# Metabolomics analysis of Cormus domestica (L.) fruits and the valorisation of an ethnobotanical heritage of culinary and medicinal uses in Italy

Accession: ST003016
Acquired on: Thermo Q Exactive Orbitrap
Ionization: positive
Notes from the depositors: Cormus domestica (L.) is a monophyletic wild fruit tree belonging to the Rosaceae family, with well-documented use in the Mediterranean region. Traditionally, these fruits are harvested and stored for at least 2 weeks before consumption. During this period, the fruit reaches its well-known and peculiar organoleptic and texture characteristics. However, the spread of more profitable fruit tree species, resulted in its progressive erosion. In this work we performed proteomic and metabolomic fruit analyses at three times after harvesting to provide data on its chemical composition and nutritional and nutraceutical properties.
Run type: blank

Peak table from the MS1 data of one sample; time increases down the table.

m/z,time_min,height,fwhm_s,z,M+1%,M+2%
457.313,10.51,3.3e5,4,-,-,-
795.543,10.51,3.1e5,4,-,-,-
384.775,10.51,3.1e5,4,-,-,-
421.352,10.51,8.1e5,4,-,-,-
465.378,10.51,6.4e5,5,-,-,-
302.936,10.51,4.0e5,111,-,-,-
553.430,10.51,3.1e5,4,-,-,-
510.436,10.51,2.9e5,2,-,-,-
349.271,10.51,2.7e5,4,-,-,-
296.192,10.52,3.0e5,2,-,-,-
131.995,10.52,2.6e5,10,-,-,-
369.261,10.52,6.2e5,3,-,-,-
377.266,10.52,2.9e5,1,-,-,-
141.958,10.53,1.1e6,7,-,-,-
162.991,10.53,1.0e6,2,-,-,-
371.162,10.53,4.4e5,14,-,-,-
509.404,10.53,4.3e5,5,-,-,-
409.768,10.53,3.9e5,4,-,-,-
144.138,10.53,2.7e5,6,-,-,-
327.252,10.53,2.5e5,10,-,-,-
325.235,10.54,8.0e5,3,-,-,-
165.091,10.54,5.0e5,2,-,-,-
152.046,10.54,3.0e5,4,-,-,-
216.999,10.54,2.6e5,20,-,-,-
708.494,10.54,5.1e5,5,-,-,-
431.279,10.54,5.0e5,5,-,-,-
353.245,10.54,3.9e5,2,-,-,-
339.157,10.54,3.8e5,6,-,-,-
381.297,10.54,2.6e5,4,-,-,-
162.991,10.55,1.2e6,2,-,-,-
365.240,10.55,4.5e5,4,-,-,-
149.018,10.55,4.2e5,2,-,-,-
265.252,10.55,3.6e5,2,-,-,-
267.120,10.55,2.6e5,3,-,-,-
87.044,10.55,2.5e5,7,-,-,-
245.050,10.55,2.8e5,25,-,-,-
130.965,10.55,2.7e5,3,-,-,-
523.360,10.56,5.0e5,3,-,-,-
371.232,10.58,4.7e5,3,-,-,-
137.060,10.58,3.2e5,27,-,-,-
149.023,10.58,1.2e6,3,-,-,-
111.055,10.59,3.3e5,24,-,-,-
198.127,10.59,2.6e5,5,-,-,-
377.266,10.59,2.1e6,2,1,23,-
383.276,10.59,5.5e5,2,-,-,-
201.073,10.59,2.8e5,5,-,-,-
323.196,10.59,2.6e5,2,-,-,-
107.967,10.59,2.5e5,7,-,-,-
149.018,10.60,4.8e5,6,-,-,-
329.268,10.60,3.4e5,2,-,-,-
405.203,10.60,5.7e5,6,-,-,-
284.286,10.61,3.3e5,6,-,-,-
255.251,10.61,3.3e5,8,-,-,-
125.059,10.61,2.8e5,6,-,-,-
303.229,10.61,3.2e5,3,-,-,-
339.250,10.62,1.2e6,2,-,-,-
322.271,10.62,5.9e5,2,-,-,-
282.221,10.63,1.6e6,3,-,-,-
162.991,10.63,1.2e6,4,-,-,-
141.958,10.63,1.0e6,2,-,-,-
283.225,10.63,5.6e5,2,-,-,-
137.096,10.63,2.6e5,9,-,-,-
643.526,10.64,2.5e5,5,-,-,-
138.989,10.65,3.3e5,161,-,-,-
427.303,10.65,3.1e5,7,-,-,-
149.023,10.66,1.2e6,3,-,-,-
295.263,10.66,9.4e5,3,-,-,-
295.224,10.66,4.8e5,3,-,-,-
313.273,10.66,1.2e6,4,-,-,-
281.245,10.66,6.9e5,4,-,-,-
351.229,10.66,6.0e5,2,-,-,-
241.104,10.66,2.8e5,7,-,-,-
263.237,10.66,2.6e5,4,-,-,-
537.376,10.67,8.5e5,3,1,34,-
330.300,10.67,6.2e5,2,-,-,-
358.331,10.67,4.3e5,2,-,-,-
416.274,10.67,3.6e5,5,-,-,-
196.014,10.67,2.8e5,17,-,-,-
149.023,10.67,1.5e6,2,-,-,-
368.425,10.67,1.4e6,2,1,26,-
376.318,10.67,3.7e5,2,-,-,-
721.506,10.68,5.6e5,5,-,-,-
394.261,10.68,4.9e5,5,-,-,-
716.551,10.68,3.4e5,4,-,-,-
677.480,10.68,1.1e6,5,1,41,-
765.533,10.68,2.9e5,2,-,-,-
152.008,10.68,2.5e5,4,-,-,-
633.454,10.69,1.7e6,5,1,35,-
149.007,10.69,7.1e5,4,-,-,-
672.525,10.69,6.8e5,5,-,-,-
349.271,10.69,4.5e5,9,-,-,-
208.940,10.69,4.1e5,49,-,-,-
496.420,10.69,2.2e6,5,1,30,-
452.394,10.69,2.2e6,2,1,26,-
408.368,10.69,1.9e6,2,1,24,-
584.472,10.69,1.5e6,5,1,29,-
364.342,10.69,9.6e5,2,-,-,-
628.499,10.69,9.5e5,3,1,41,-
151.096,10.69,9.4e5,4,-,-,-
391.341,10.69,8.6e5,3,-,-,-
